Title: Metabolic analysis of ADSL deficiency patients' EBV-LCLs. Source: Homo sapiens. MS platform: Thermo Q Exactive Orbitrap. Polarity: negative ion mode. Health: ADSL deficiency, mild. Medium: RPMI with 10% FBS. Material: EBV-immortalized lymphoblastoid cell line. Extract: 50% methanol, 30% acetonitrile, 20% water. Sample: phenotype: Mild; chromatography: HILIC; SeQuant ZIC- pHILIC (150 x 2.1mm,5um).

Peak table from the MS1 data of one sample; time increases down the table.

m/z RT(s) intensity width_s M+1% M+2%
135.030 670 1.3e5 61 - -
350.024 670 9.1e4 19 - -
92.026 670 8.2e4 37 - -
98.974 670 6.2e4 14 - -
173.009 670 6.0e4 8 - -
152.927 670 5.4e4 13 - -
155.983 670 5.2e4 11 - -
128.035 671 6.7e5 49 - -
144.975 671 6.4e5 156 - -
131.035 671 2.3e5 20 - -
449.108 671 1.9e5 9 - -
471.090 671 9.1e4 13 - -
187.098 671 7.2e4 77 - -
166.027 671 5.6e4 13 - -
163.113 671 5.4e4 28 - -
118.051 672 2.4e5 20 - -
322.037 672 1.0e5 15 - -
207.051 672 8.0e4 18 - -
244.034 672 7.6e4 19 - -
343.092 672 5.3e4 6 - -
230.018 672 5.3e4 10 - -
145.062 674 7.3e5 14 - -
131.046 674 3.9e5 14 - -
154.062 674 2.2e5 13 - -
104.035 674 1.8e5 16 - -
219.185 674 9.4e4 51 - -
372.006 674 8.2e4 18 - -
111.045 674 7.5e4 78 - -
288.023 674 5.0e4 11 - -
95.980 675 6.7e5 77 - -
105.936 675 5.4e5 95 - -
76.970 675 4.5e5 23 - -
125.900 675 2.2e5 28 - -
253.145 675 6.2e4 40 - -
262.145 675 5.8e4 30 - -
219.088 675 5.6e4 20 - -
96.977 676 4.8e5 43 - -
87.009 676 3.4e5 115 - -
304.061 676 1.4e5 19 - -
306.034 676 8.2e4 15 - -
